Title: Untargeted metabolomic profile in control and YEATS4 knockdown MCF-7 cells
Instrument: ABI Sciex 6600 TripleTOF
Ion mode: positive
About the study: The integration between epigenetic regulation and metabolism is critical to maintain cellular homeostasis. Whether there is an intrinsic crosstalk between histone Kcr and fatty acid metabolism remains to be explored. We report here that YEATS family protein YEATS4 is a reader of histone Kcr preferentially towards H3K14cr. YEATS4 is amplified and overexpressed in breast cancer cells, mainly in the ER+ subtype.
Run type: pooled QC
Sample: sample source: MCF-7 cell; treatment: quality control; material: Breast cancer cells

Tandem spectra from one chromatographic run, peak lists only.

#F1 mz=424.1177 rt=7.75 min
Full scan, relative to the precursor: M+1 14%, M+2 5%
idx|mz|rel_int
1|84.0463|56
2|97.0319|77
3|114.0068|40
4|130.0522|115
5|156.0134|174
6|162.0263|76
7|174.0258|125
8|175.0135|40
9|186.0262|52
10|189.0419|32
11|190.0248|32
12|192.0391|767
13|214.0224|536
14|231.0490|81
15|232.0327|112
16|241.0367|158
17|259.0453|1000
18|260.0256|255
19|277.0589|182
20|278.0422|40
21|295.0692|214
22|349.0891|197

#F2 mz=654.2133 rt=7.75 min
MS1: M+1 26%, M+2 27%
idx|mz|rel_int
1|104.1116|19
2|171.0813|91
3|184.0762|26
4|211.0271|19
5|231.0533|26
6|259.0453|26
7|306.0892|19
8|355.0935|82
9|381.1146|32
10|421.1095|59
11|459.1191|26
12|484.1375|52
13|487.1137|37
14|508.1360|44
15|525.1616|246
16|534.1530|38
17|550.1343|47
18|562.1582|109
19|619.1780|36
20|636.2051|72
21|637.1803|133
22|654.2142|1000

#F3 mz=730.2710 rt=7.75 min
idx|mz|rel_int
1|70.0662|37
2|104.1130|37
3|163.2055|18
4|166.1216|18
5|167.8596|18
6|168.0417|18
7|170.1103|18
8|184.0819|55
9|190.9520|18
10|226.0520|37
11|326.1894|37
12|355.0883|37
13|367.1565|55
14|389.1320|37
15|459.1251|37
16|525.1777|37
17|619.1780|37
18|633.1072|37
19|637.1732|37
20|654.2214|125
21|694.2041|37
22|730.2709|1000

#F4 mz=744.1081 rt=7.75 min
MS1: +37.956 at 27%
idx|mz|rel_int
1|60.0442|74
2|70.0662|562
3|72.0827|263
4|86.0996|74
5|88.0377|74
6|136.0645|459
7|139.0876|74
8|159.1022|74
9|167.0830|74
10|181.1062|74
11|212.1126|111
12|232.0862|149
13|266.1666|111
14|367.1565|111
15|410.0425|111
16|428.0594|111
17|490.0120|111
18|508.0284|602
19|524.0768|149
20|604.0491|1000
21|622.0594|798
22|730.2823|111

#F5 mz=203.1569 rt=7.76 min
idx|mz|rel_int
1|46.0670|52
2|57.0433|21
3|60.0845|21
4|70.0662|1000
5|71.0649|430
6|72.0815|41
7|86.0970|41
8|88.0878|73
9|102.9447|21
10|104.1116|21
11|115.0898|31
12|116.0734|180
13|118.9251|41
14|120.9567|41
15|125.0072|21
16|138.9700|21
17|143.9745|21
18|148.9663|31
19|158.1358|73
20|162.9596|52
21|172.1122|21
22|184.0781|21

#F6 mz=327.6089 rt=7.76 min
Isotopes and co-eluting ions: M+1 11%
idx|mz|rel_int
1|70.0674|89
2|74.0068|100
3|76.0433|59
4|80.0520|44
5|84.0463|1000
6|85.0491|30
7|92.0205|30
8|96.0488|30
9|98.0632|30
10|102.0555|30
11|109.0544|30
12|111.0521|30
13|114.0428|30
14|130.0522|397
15|131.0574|30
16|136.0432|44
17|142.0351|59
18|171.0831|366
19|177.0365|96
20|179.0562|44
21|211.0761|44
22|243.0526|117

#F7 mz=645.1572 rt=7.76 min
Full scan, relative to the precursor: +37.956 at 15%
idx|mz|rel_int
1|84.0451|99
2|104.1087|66
3|162.0245|99
4|177.0421|66
5|179.0562|165
6|184.0743|99
7|199.0805|66
8|222.0426|99
9|231.0576|66
10|243.0001|99
11|245.0703|66
12|349.1363|66
13|367.1484|66
14|372.0522|66
15|387.0638|1000
16|441.0726|320
17|462.0749|66
18|498.0993|99
19|516.1188|948
20|570.1233|197
21|627.1417|376
22|645.1550|979

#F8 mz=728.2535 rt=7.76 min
idx|mz|rel_int
1|70.0662|266
2|102.0555|177
3|156.8624|89
4|159.0668|89
5|177.0272|89
6|184.0762|177
7|190.9248|89
8|277.1127|177
9|295.1006|177
10|321.9064|177
11|323.1001|177
12|387.0583|177
13|469.1740|266
14|516.0964|266
15|581.1965|354
16|593.9677|177
17|599.2059|177
18|645.1586|266
19|682.2441|354
20|692.2393|177
21|710.2476|443
22|728.2480|1000

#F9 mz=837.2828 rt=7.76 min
idx|mz|rel_int
1|70.0674|98
2|86.0970|74
3|136.0809|49
4|156.0854|49
5|184.0781|1000
6|242.9168|25
7|245.0835|25
8|269.7185|25
9|282.1607|25
10|284.1708|25
11|294.1864|25
12|346.8214|49
13|452.2282|25
14|497.2622|49
15|543.3125|49
16|638.3622|49
17|654.2214|74
18|690.1037|49
19|728.2253|49
20|754.3815|49
21|820.2606|74
22|837.2852|293

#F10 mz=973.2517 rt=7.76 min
idx|mz|rel_int
1|70.0674|98
2|184.0781|244
3|353.2026|98
4|367.1538|98
5|372.2013|98
6|389.1347|98
7|557.3171|49
8|557.8049|49
9|566.2842|49
10|649.1449|244
11|666.1591|649
12|753.9144|98
13|773.7501|98
14|833.3980|98
15|837.2852|146
16|889.4754|98
17|923.4933|146
18|933.2950|98
19|938.2346|98
20|955.2589|98
21|956.2234|1000
22|967.5165|98

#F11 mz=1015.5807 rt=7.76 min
idx|mz|rel_int
1|86.1035|49
2|163.1481|33
3|184.0800|66
4|205.0797|33
5|367.1538|49
6|541.7053|33
7|568.9897|33
8|666.1664|33
9|691.7513|33
10|852.5057|220
11|853.0146|198
12|853.5073|82
13|854.0041|49
14|930.5707|66
15|931.0423|82
16|931.5612|49
17|932.0589|49
18|956.2103|49
19|980.0986|49
20|984.3358|66
21|1006.9691|49
22|1015.5856|1000

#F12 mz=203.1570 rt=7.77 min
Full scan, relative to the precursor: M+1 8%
idx|mz|rel_int
1|46.0660|36
2|70.0662|1000
3|71.0638|280
4|72.0851|29
5|86.0996|36
6|88.0892|123
7|116.0749|219
8|118.9282|29
9|158.1341|175
10|162.9543|76

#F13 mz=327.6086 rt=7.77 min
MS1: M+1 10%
idx|mz|rel_int
1|70.0662|104
2|71.0602|78
3|74.0093|104
4|76.0445|52
5|80.0520|52
6|84.0464|1000
7|109.0574|52
8|113.9994|52
9|116.0734|78
10|130.0539|519
11|140.0257|52
12|142.0334|104
13|144.0167|52
14|153.0680|52
15|158.1412|52
16|170.0352|52
17|171.0832|482
18|177.0347|78
19|179.0506|52
20|199.0746|52
21|243.0571|78
22|245.0726|78

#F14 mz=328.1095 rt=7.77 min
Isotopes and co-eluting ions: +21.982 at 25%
idx|mz|rel_int
1|74.0056|120
2|76.0396|96
3|80.0545|48
4|84.0477|1000
5|85.0517|72
6|98.9895|48
7|102.0612|48
8|126.0606|48
9|130.0539|385
10|131.0543|96
11|140.0224|48
12|142.0351|48
13|148.9303|48
14|153.0680|72
15|156.0907|48
16|170.0279|48
17|171.0832|281
18|172.0957|72
19|174.0092|48
20|177.0403|96
21|244.0594|120
22|292.0787|72

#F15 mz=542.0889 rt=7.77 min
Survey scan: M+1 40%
idx|mz|rel_int
1|70.0686|161
2|73.0933|161
3|84.0464|323
4|85.0219|161
5|97.0333|323
6|122.8747|161
7|129.0717|161
8|136.0646|808
9|139.8894|161
10|141.0286|161
11|143.9290|323
12|144.9153|161
13|155.9293|161
14|176.0861|161
15|177.0291|161
16|184.0839|485
17|189.8428|161
18|193.2446|323
19|206.0530|161
20|361.1414|323
21|428.0509|1000
22|444.0441|323

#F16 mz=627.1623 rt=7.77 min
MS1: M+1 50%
idx|mz|rel_int
1|70.0709|400
2|125.0968|400
3|136.0662|400
4|177.0366|400
5|184.0782|1000
6|211.0272|400
7|223.0805|400
8|231.0512|400
9|297.0716|400
10|300.8380|400
11|303.0676|400
12|306.0868|400
13|307.0687|800
14|308.1014|400
15|369.0981|800
16|409.0927|600
17|436.1194|400
18|454.1132|600
19|475.1167|400
20|480.6775|400
21|498.1591|800
22|508.1489|400

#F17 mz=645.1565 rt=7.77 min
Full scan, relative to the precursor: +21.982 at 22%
idx|mz|rel_int
1|70.0662|40
2|175.9668|79
3|179.0506|119
4|206.0611|79
5|209.0150|79
6|231.0555|79
7|243.0023|79
8|245.0858|79
9|288.0743|79
10|340.0709|79
11|369.0495|79
12|387.0584|936
13|389.1404|79
14|441.0758|383
15|498.1089|79
16|516.1094|1000
17|547.0699|79
18|570.1135|428
19|582.1356|79
20|585.1675|79
21|627.1490|323
22|645.1660|711

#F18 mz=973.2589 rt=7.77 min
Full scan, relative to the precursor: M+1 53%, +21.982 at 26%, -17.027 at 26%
idx|mz|rel_int
1|70.0697|85
2|72.0839|128
3|184.0763|128
4|238.1220|43
5|295.9802|43
6|300.1583|43
7|308.1088|43
8|339.3792|85
9|367.1513|85
10|441.0699|85
11|516.1254|85
12|645.1588|85
13|649.1344|85
14|654.8688|85
15|666.1666|213
16|682.4536|85
17|718.3571|85
18|756.4289|85
19|770.4116|85
20|938.2263|85
21|956.2324|1000
22|973.2474|469

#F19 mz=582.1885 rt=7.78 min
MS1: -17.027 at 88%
idx|mz|rel_int
1|99.0664|61
2|104.1087|61
3|119.9342|61
4|136.0695|61
5|177.0422|61
6|179.0543|61
7|184.0820|233
8|199.0885|61
9|209.0617|93
10|211.0272|61
11|250.1078|93
12|258.0669|93
13|308.1088|93
14|355.0804|512
15|399.1623|122
16|409.1154|93
17|436.1165|154
18|453.1433|355
19|484.1315|201
20|490.1210|93
21|565.1547|326
22|582.1932|1000

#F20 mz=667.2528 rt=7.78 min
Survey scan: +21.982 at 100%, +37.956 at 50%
idx|mz|rel_int
1|85.0323|500
2|104.1116|762
3|127.0424|500
4|136.0646|500
5|143.0855|500
6|145.0507|1000
7|163.0620|1000
8|184.0801|1000
9|325.1320|500
10|365.0887|500
11|367.1674|762
12|429.0604|500
13|430.0624|500
14|431.0656|762
15|439.9814|500
16|447.2155|500
17|502.4058|500
18|527.0862|500
19|535.3817|500
20|538.0971|500
21|569.1005|1000
22|583.8051|500

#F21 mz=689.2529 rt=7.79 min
idx|mz|rel_int
1|70.0674|233
2|72.0827|233
3|84.0825|233
4|101.0698|233
5|115.0929|233
6|126.0606|233
7|136.0662|233
8|184.0801|1000
9|278.8304|233
10|284.0691|350
11|285.0720|233
12|318.1605|233
13|348.0712|233
14|367.1621|233
15|370.2384|233
16|389.1377|233
17|425.3598|233
18|429.0518|233
19|432.1138|233
20|469.2626|233
21|472.3394|233
22|509.1665|233

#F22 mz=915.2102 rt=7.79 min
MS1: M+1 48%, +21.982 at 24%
idx|mz|rel_int
1|308.0990|228
2|583.0753|47
3|712.1256|1000
4|915.2101|63

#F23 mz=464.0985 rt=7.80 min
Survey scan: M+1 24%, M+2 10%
idx|mz|rel_int
1|136.0679|52
2|162.0818|25
3|206.0753|33
4|234.0753|28
5|252.0854|1000
6|464.0924|26

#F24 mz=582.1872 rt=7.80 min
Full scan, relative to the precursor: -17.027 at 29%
idx|mz|rel_int
1|70.0662|59
2|129.0956|59
3|162.0801|59
4|177.0385|119
5|184.0801|178
6|200.0495|59
7|206.0733|59
8|209.0638|59
9|231.0513|59
10|234.0775|119
11|250.1012|59
12|252.0876|1000
13|257.0858|59
14|258.0624|59
15|308.1039|59
16|309.0914|59
17|316.7032|59
18|340.0787|119
19|355.0832|297
20|453.1494|238
21|484.1533|119
22|565.1581|238

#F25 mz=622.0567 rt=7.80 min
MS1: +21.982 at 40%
idx|mz|rel_int
1|70.0662|231
2|97.0320|115
3|131.0881|115
4|136.0662|1000
5|138.0521|115
6|184.0782|231
7|185.0921|115
8|230.1144|115
9|232.0928|231
10|241.0914|115
11|276.1662|115
12|310.1944|115
13|311.1803|115
14|377.6876|115
15|410.0399|461
16|422.8824|115
17|507.7594|231
18|508.0255|920
19|524.0739|231
20|582.1865|231
21|604.0701|231
22|622.0633|231

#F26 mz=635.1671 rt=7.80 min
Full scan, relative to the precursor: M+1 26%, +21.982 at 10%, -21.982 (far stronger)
idx|mz|rel_int
1|184.0820|14
2|233.0101|9
3|278.0846|9
4|296.0963|19
5|362.0634|49
6|377.0706|33
7|403.0719|9
8|449.1018|9
9|488.1133|14
10|489.0856|14
11|506.1172|333
12|542.1080|9
13|560.1145|19
14|573.1376|9
15|578.1583|9
16|617.1553|64
17|618.1403|14
18|633.2172|9
19|635.1673|1000

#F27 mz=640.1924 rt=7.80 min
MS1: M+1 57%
idx|mz|rel_int
1|136.0679|157
2|145.0558|78
3|157.0721|78
4|177.0423|78
5|232.0928|78
6|318.0953|78
7|325.1320|78
8|355.0885|157
9|377.0652|78
10|428.0655|196
11|484.1347|307
12|494.1273|78
13|506.1109|226
14|508.0096|118
15|511.1663|78
16|524.0932|118
17|542.0851|78
18|548.1389|118
19|613.2060|118
20|623.1714|157
21|635.1708|1000
22|640.1925|228

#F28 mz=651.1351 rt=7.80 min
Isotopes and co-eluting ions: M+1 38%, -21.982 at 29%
idx|mz|rel_int
1|169.9308|21
2|210.7721|21
3|231.0449|21
4|234.7682|21
5|246.2930|21
6|294.0757|21
7|312.0511|41
8|326.0322|21
9|328.1546|21
10|344.0321|83
11|346.0500|21
12|378.0455|41
13|427.9812|21
14|465.0647|21
15|469.7468|21
16|511.1567|21
17|522.0939|83
18|548.1257|41
19|576.1056|41
20|633.1252|103
21|640.1854|62
22|651.1269|1000

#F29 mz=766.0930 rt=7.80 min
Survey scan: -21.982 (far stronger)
idx|mz|rel_int
1|70.0674|49
2|136.0629|74
3|184.0820|49
4|185.0825|25
5|232.0821|123
6|330.0769|49
7|394.9534|49
8|410.0342|98
9|432.0145|74
10|490.0122|98
11|490.9771|74
12|508.0160|358
13|524.0900|49
14|530.0039|255
15|604.0425|1000
16|608.0385|49
17|622.0598|218
18|626.0410|360
19|644.0386|196
20|668.0979|74
21|726.1073|49
22|744.1301|49

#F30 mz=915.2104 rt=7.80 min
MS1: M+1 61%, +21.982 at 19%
idx|mz|rel_int
1|204.0929|27
2|308.0965|356
3|394.9395|27
4|530.0168|27
5|583.0618|54
6|613.1956|27
7|626.0305|41
8|644.0350|27
9|669.9299|27
10|704.3650|27
11|712.1294|1000
12|765.9207|27
13|915.2016|68

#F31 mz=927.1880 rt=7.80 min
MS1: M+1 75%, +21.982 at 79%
idx|mz|rel_int
1|68.0354|34
2|86.0983|68
3|184.0801|1000
4|203.0742|34
5|242.1269|34
6|280.0919|34
7|308.1089|68
8|355.3374|34
9|443.2420|34
10|446.2176|34
11|453.9576|34
12|457.0079|34
13|464.0924|68
14|484.1285|34
15|557.7986|34
16|583.0855|68
17|593.1053|34
18|712.1144|344
19|787.1187|68
20|805.1370|169
21|820.4381|68
22|915.2016|102

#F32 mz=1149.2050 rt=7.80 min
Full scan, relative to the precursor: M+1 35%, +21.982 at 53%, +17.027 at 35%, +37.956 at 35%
idx|mz|rel_int
1|69.9698|69
2|83.1188|69
3|136.0629|69
4|184.0782|278
5|235.2227|69
6|391.2364|69
7|464.1075|69
8|504.6134|69
9|510.6866|69
10|542.1113|69
11|605.0239|69
12|613.1921|208
13|639.8583|139
14|646.7878|69
15|670.4138|69
16|717.2390|69
17|745.1464|69
18|766.4070|69
19|787.1384|69
20|805.0812|69
21|927.1917|139
22|946.1077|1000

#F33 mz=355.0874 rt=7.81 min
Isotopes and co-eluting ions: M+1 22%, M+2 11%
idx|mz|rel_int
1|108.1200|333
2|113.0350|333
3|163.0565|333
4|177.0421|1000
5|199.0844|333
6|209.0087|333
7|222.8075|286
8|224.8385|286
9|227.0249|286
10|227.8515|286
11|228.8857|286
12|230.1696|333
13|235.0329|333
14|236.0898|286
15|237.8920|286
16|239.0813|286
17|241.8840|286
18|243.0657|286
19|248.8845|286
20|255.8454|286
21|256.0545|286
22|289.0576|333

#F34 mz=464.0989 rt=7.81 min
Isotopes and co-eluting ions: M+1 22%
idx|mz|rel_int
1|234.0686|27
2|252.0807|1000

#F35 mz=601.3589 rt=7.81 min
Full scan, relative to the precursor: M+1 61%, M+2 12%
idx|mz|rel_int
1|70.0685|43
2|72.0862|21
3|86.1034|21
4|126.0605|21
5|136.0694|21
6|167.1283|21
7|175.8007|21
8|192.0546|43
9|195.1167|64
10|206.0731|64
11|213.1289|107
12|234.0708|43
13|251.3159|43
14|252.0807|1000
15|310.1891|107
16|407.2355|650
17|414.2163|43
18|464.1161|43
19|487.7403|242
20|504.3161|86
21|545.2729|43
22|601.3542|511

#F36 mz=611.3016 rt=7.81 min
idx|mz|rel_int
1|72.0862|34
2|86.0969|68
3|143.9930|34
4|165.0311|34
5|177.0365|68
6|184.0780|1000
7|213.1351|101
8|221.0990|68
9|222.0907|34
10|243.0525|34
11|282.0756|34
12|303.0600|34
13|308.0592|34
14|322.0147|34
15|355.0828|68
16|356.0952|68
17|370.8982|34
18|407.2468|135
19|421.1007|101
20|487.7434|135
21|550.1439|68
22|601.3508|207

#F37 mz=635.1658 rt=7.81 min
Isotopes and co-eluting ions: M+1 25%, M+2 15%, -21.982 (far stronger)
idx|mz|rel_int
1|278.0843|11
2|296.0936|9
3|330.0740|7
4|362.0577|40
5|377.0757|31
6|449.0924|7
7|488.1159|9
8|506.1198|282
9|560.1439|7
10|617.1512|44
11|618.1361|9
12|635.1666|1000

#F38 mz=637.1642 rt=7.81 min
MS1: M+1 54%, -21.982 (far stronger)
idx|mz|rel_int
1|184.0742|13
2|188.1618|13
3|233.0098|13
4|235.0113|13
5|278.0820|27
6|296.0960|13
7|325.8289|13
8|362.0631|40
9|364.0634|40
10|377.0811|40
11|378.0670|27
12|379.0732|40
13|490.1082|27
14|506.1135|145
15|507.1194|53
16|508.1168|405
17|562.1180|27
18|617.1616|53
19|619.1428|40
20|620.1364|40
21|635.1666|550
22|637.1658|1000

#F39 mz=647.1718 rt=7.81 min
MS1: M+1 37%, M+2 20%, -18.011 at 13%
idx|mz|rel_int
1|86.0995|33
2|184.0780|1000
3|389.0514|33
4|508.1232|49
5|518.1127|33
6|637.1694|153

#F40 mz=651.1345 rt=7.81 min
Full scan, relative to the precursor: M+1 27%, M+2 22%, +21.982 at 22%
idx|mz|rel_int
1|77.0268|14
2|138.1510|7
3|184.0856|58
4|209.2262|7
5|214.9959|7
6|231.0553|14
7|274.1564|7
8|294.0513|7
9|300.0436|7
10|312.0681|54
11|344.0421|21
12|346.0601|14
13|360.0096|14
14|378.0233|35
15|393.0394|21
16|522.0934|98
17|576.1151|14
18|594.0908|21
19|633.1211|47
20|634.1222|14
21|649.1231|21
22|651.1334|1000

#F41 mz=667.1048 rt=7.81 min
idx|mz|rel_int
1|70.0685|96
2|163.0618|96
3|184.0761|96
4|231.0553|144
5|256.1108|96
6|288.0740|192
7|328.0473|144
8|344.0239|96
9|360.0096|144
10|362.0363|240
11|393.9901|240
12|416.9954|96
13|435.0338|144
14|520.0659|96
15|522.0902|144
16|538.0445|395
17|574.0761|96
18|592.0749|240
19|623.1182|144
20|649.0909|483
21|650.1404|96
22|651.1477|1000

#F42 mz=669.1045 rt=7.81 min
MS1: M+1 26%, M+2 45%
idx|mz|rel_int
1|184.0818|26
2|231.0510|39
3|234.9855|26
4|266.9535|52
5|274.1098|26
6|288.9955|52
7|292.9678|26
8|308.1011|26
9|320.9589|93
10|330.0460|26
11|346.0130|26
12|362.0150|26
13|364.0232|94
14|377.9850|26
15|396.0039|264
16|437.0323|84
17|465.0067|26
18|540.0708|110
19|594.0771|125
20|651.1047|95
21|667.0950|64
22|669.1074|1000

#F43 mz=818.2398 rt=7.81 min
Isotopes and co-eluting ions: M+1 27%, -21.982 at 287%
idx|mz|rel_int
1|86.0995|24
2|104.1115|24
3|129.0779|24
4|136.0808|47
5|146.9797|24
6|184.0799|209
7|206.0589|485
8|237.0214|24
9|252.1521|24
10|253.0209|24
11|266.1848|24
12|274.1052|24
13|306.0497|24
14|364.0259|47
15|396.0011|47
16|615.1802|47
17|635.1808|118
18|651.0975|47
19|663.3760|47
20|669.1111|249
21|669.3729|71
22|818.2449|1000

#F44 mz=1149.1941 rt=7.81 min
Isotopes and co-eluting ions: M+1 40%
idx|mz|rel_int
1|133.8392|86
2|176.1904|86
3|184.0818|86
4|206.0670|86
5|296.1541|86
6|485.0964|86
7|542.0845|86
8|548.2107|86
9|613.2089|86
10|635.1560|86
11|666.5253|86
12|744.1370|86
13|745.1840|172
14|754.5433|86
15|818.0359|86
16|818.2369|785
17|818.3494|86
18|818.6872|172
19|829.9122|86
20|842.0413|86
21|946.1111|1000
22|947.1359|172

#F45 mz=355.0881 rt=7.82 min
idx|mz|rel_int
1|84.0476|333
2|85.0400|667
3|129.0700|333
4|130.0522|1000
5|131.0493|1000
6|136.0661|333
7|163.0475|333
8|177.0439|1000
9|179.0486|333
10|184.0818|333
11|189.0110|333
12|209.0067|333
13|210.0829|286
14|211.0271|286
15|213.0038|286
16|213.9031|286
17|214.8600|286
18|235.0415|333
19|239.0921|333
20|267.3187|333
21|290.8692|333
22|347.2009|333

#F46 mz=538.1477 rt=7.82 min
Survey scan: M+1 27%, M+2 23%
idx|mz|rel_int
1|109.0822|36
2|136.0644|36
3|145.0641|36
4|147.0649|72
5|155.0879|72
6|177.0383|36
7|179.0504|36
8|184.0799|36
9|190.1255|36
10|199.0765|72
11|205.0716|36
12|206.0549|36
13|211.0311|36
14|231.0532|1000
15|265.0396|109
16|281.0639|109
17|282.0685|72
18|283.0654|72
19|288.0836|109
20|322.0626|109
21|409.1037|335
22|538.1456|729

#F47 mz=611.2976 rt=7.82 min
idx|mz|rel_int
1|128.1090|58
2|177.0308|116
3|184.0799|1000
4|195.8319|58
5|222.0948|58
6|224.2173|58
7|231.0553|174
8|259.0452|58
9|260.2272|58
10|262.7407|58
11|266.9948|58
12|281.0568|58
13|302.1799|58
14|305.0646|58
15|322.0449|58
16|355.1013|58
17|356.0607|116
18|363.0800|58
19|367.2291|58
20|369.0222|58
21|409.1236|58
22|421.0920|116

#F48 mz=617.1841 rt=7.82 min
idx|mz|rel_int
1|70.0673|67
2|179.0335|67
3|184.0856|67
4|231.0532|101
5|233.0484|135
6|234.0514|101
7|355.0854|135
8|356.0952|101
9|357.0824|478
10|358.0843|777
11|359.0876|1000
12|411.0931|168
13|412.1138|135
14|413.0872|325
15|425.1102|101
16|470.1058|135
17|486.1370|206
18|487.1352|239
19|488.1345|697
20|542.1434|459
21|599.1850|237
22|617.1791|870

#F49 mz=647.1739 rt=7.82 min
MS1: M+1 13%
idx|mz|rel_int
1|86.0982|34
2|184.0780|1000
3|357.0930|34
4|359.0929|68
5|411.1073|34
6|486.1432|34
7|488.1439|68
8|518.0999|34
9|541.1589|34
10|542.1303|34
11|572.1382|34
12|599.2022|34
13|617.1791|51

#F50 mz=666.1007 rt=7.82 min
idx|mz|rel_int
1|137.0679|333
2|163.0672|667
3|184.0837|667
4|188.2042|333
5|232.1011|333
6|233.0978|333
7|272.0035|333
8|274.1098|333
9|300.0071|333
10|315.0220|1000
11|317.0331|667
12|320.0380|333
13|325.1317|333
14|361.0262|667
15|382.1550|333
16|388.3975|333
17|389.0597|333
18|429.0397|667
19|430.0562|667
20|526.0893|1000
21|544.1020|667
22|605.0682|667

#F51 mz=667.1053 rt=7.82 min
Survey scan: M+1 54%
idx|mz|rel_int
1|163.0672|47
2|185.8747|24
3|187.1184|24
4|205.0776|24
5|208.7528|24
6|216.2155|24
7|231.0510|24
8|253.1931|24
9|288.0836|118
10|325.1342|47
11|360.0096|71
12|362.0337|47
13|375.9876|47
14|393.9984|71
15|435.0250|71
16|538.0543|169
17|574.0323|47
18|592.0851|71
19|613.0905|47
20|631.0859|47
21|649.1195|95
22|667.1059|1000

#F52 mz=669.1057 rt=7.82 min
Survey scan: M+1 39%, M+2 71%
idx|mz|rel_int
1|145.0641|17
2|155.0932|17
3|184.0761|25
4|206.0630|34
5|231.0446|25
6|266.9466|17
7|274.1145|17
8|288.9907|34
9|292.9678|17
10|318.0223|17
11|320.9614|42
12|330.0357|17
13|362.0229|25
14|364.0205|53
15|396.0067|147
16|437.0264|34
17|540.0577|84
18|594.0599|112
19|625.1053|25
20|651.0939|155
21|667.1241|34
22|669.1111|1000

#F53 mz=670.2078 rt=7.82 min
idx|mz|rel_int
1|130.0506|154
2|184.0799|154
3|206.0630|232
4|236.1265|154
5|261.9963|154
6|298.0677|154
7|320.9664|154
8|321.9668|154
9|355.0987|154
10|364.0259|154
11|395.9899|386
12|397.0001|309
13|437.0264|232
14|438.0288|154
15|466.1226|154
16|540.0773|232
17|541.0380|309
18|541.1622|1000
19|577.1545|154
20|594.0668|232
21|595.1840|309
22|652.1056|309

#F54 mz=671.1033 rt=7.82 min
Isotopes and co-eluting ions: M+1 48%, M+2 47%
idx|mz|rel_int
1|70.0685|34
2|145.0658|34
3|155.0862|34
4|231.0553|34
5|268.9480|34
6|274.1098|34
7|288.0812|34
8|322.9535|86
9|332.0276|34
10|366.0208|69
11|379.9877|34
12|395.9983|34
13|397.9920|179
14|410.1078|34
15|413.0159|34
16|439.0176|69
17|541.1785|34
18|542.0682|85
19|542.1696|86
20|596.0689|111
21|596.1787|51
22|671.1083|1000

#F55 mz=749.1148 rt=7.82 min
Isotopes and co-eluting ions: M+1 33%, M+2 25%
idx|mz|rel_int
1|102.0583|29
2|522.0806|29
3|596.0620|29
4|651.1298|1000
5|671.1047|85

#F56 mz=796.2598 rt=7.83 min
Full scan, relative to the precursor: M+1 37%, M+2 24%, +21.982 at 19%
idx|mz|rel_int
1|184.0818|1000

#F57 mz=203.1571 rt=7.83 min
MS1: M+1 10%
idx|mz|rel_int
1|46.0679|255
2|68.0539|20
3|70.0661|1000
4|71.0625|452
5|72.0826|70
6|88.0904|233
7|116.0748|141
8|158.1357|160
9|162.9541|27

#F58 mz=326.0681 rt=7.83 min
idx|mz|rel_int
1|56.9658|261
2|70.0649|795
3|84.0476|1000
4|85.0322|261
5|88.0957|261
6|116.0733|261
7|130.0569|391
8|146.9831|261
9|168.0051|261
10|181.0663|391
11|183.0117|522
12|193.0296|261
13|198.9991|261
14|205.0353|261
15|211.0699|391
16|225.0029|261
17|231.0488|391
18|249.0307|261
19|250.0519|261
20|257.0854|522
21|268.9963|391
22|312.0705|391

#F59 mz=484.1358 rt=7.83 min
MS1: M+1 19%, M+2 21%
idx|mz|rel_int
1|84.0463|39
2|85.0400|39
3|130.0537|144
4|131.0493|99
5|145.0708|59
6|147.0819|39
7|160.0146|39
8|177.0364|534
9|179.0541|79
10|199.0764|99
11|207.0020|39
12|209.0147|171
13|211.0229|110
14|231.0552|566
15|235.0263|373
16|257.0854|59
17|274.1144|99
18|298.0652|79
19|355.0933|1000
20|409.1007|168
21|421.0919|59
22|466.1254|130

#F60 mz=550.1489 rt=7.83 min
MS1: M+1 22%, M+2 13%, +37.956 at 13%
idx|mz|rel_int
1|104.1072|288
2|130.0569|144
3|136.0660|144
4|177.0364|878
5|184.0780|360
6|207.0405|144
7|211.0739|144
8|231.0467|530
9|235.0285|216
10|243.0524|360
11|245.0701|144
12|256.1017|144
13|271.0262|144
14|288.0668|144
15|306.0840|216
16|346.0574|144
17|355.0933|360
18|364.0874|144
19|367.1508|1000
20|421.0948|545
21|475.1315|216
22|550.1437|216

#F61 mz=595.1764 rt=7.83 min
idx|mz|rel_int
1|181.0757|138
2|184.0760|275
3|231.0403|138
4|243.0568|138
5|256.0882|413
6|288.0716|275
7|301.2327|138
8|306.0889|138
9|318.8272|138
10|340.0627|275
11|367.1616|413
12|391.0858|138
13|400.2295|138
14|421.1121|138
15|422.0961|138
16|430.3476|138
17|466.1346|413
18|475.1009|275
19|520.1138|138
20|550.1503|138
21|571.2375|138
22|595.1769|1000

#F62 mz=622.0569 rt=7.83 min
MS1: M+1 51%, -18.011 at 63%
idx|mz|rel_int
1|177.0364|32
2|211.0290|21
3|231.0552|144
4|235.0285|41
5|355.0906|1000
6|409.1036|152
7|466.1194|44
8|484.1371|474
9|538.1486|190
10|550.1470|21
11|595.1735|155
12|613.1912|414

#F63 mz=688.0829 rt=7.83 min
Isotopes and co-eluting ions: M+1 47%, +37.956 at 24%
idx|mz|rel_int
1|84.0437|47
2|126.0573|94
3|138.0569|47
4|150.0556|141
5|168.0707|328
6|184.0799|47
7|186.0816|94
8|204.1046|94
9|206.0246|47
10|213.8558|47
11|233.1063|47
12|248.0426|141
13|266.0609|141
14|284.0545|1000
15|377.1411|47
16|428.0446|47
17|433.0632|47
18|439.2855|47
19|462.7878|47
20|490.0240|47
21|508.0153|94
22|533.6882|47
